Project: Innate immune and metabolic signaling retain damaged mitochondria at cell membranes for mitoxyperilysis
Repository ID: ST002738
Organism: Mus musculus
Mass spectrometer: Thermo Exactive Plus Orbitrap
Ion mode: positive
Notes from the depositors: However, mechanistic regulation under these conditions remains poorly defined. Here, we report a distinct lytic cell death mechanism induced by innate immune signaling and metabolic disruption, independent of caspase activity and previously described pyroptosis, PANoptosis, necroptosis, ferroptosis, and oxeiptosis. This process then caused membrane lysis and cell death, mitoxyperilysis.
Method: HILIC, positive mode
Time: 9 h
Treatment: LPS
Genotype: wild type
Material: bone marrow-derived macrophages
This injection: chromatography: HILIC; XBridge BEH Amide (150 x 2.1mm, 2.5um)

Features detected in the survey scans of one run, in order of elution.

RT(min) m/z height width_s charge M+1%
17.00 98.512 1.1e6 20 - -
17.00 451.075 1.1e6 9 - -
17.00 697.083 1.0e6 11 - -
17.00 604.127 8.9e5 7 - -
17.00 176.029 8.4e5 18 - -
17.00 779.085 7.5e5 9 - -
17.00 440.120 7.1e5 7 - -
17.00 686.128 5.7e5 9 - -
17.00 522.124 5.2e5 9 - -
17.00 811.051 4.6e5 11 - -
17.00 825.515 3.4e5 11 - -
17.00 157.974 2.8e5 13 - -
17.00 523.965 2.7e5 29 - -
17.00 359.959 2.6e5 36 - -
17.00 309.980 2.4e5 16 - -
17.00 154.990 2.3e5 25 - -
17.00 362.956 2.3e5 20 - -
17.03 177.037 1.8e6 11 - -
17.03 438.178 1.1e6 9 - -
17.03 632.533 9.1e5 11 - -
17.03 674.035 5.8e5 13 - -
17.03 620.505 5.3e5 9 - -
17.03 480.008 4.9e5 9 - -
17.03 398.004 3.9e5 9 - -
17.03 90.055 3.8e5 13 - -
17.03 213.146 3.4e5 42 - -
17.03 503.053 3.3e5 11 - -
17.03 113.964 3.1e5 18 - -
17.03 173.985 2.9e5 15 - -
17.03 525.966 2.7e5 15 - -
17.03 176.102 2.7e5 9 - -
17.03 170.032 2.5e5 9 - -
17.03 98.033 2.3e5 18 - -
17.07 878.540 3.1e6 13 2 61
17.07 755.536 3.0e6 11 - -
17.07 728.150 2.6e6 11 - -
17.07 564.145 2.4e6 11 - -
17.07 714.535 2.4e6 13 2 47
17.07 791.060 2.0e6 9 - -
17.07 673.533 1.8e6 11 - -
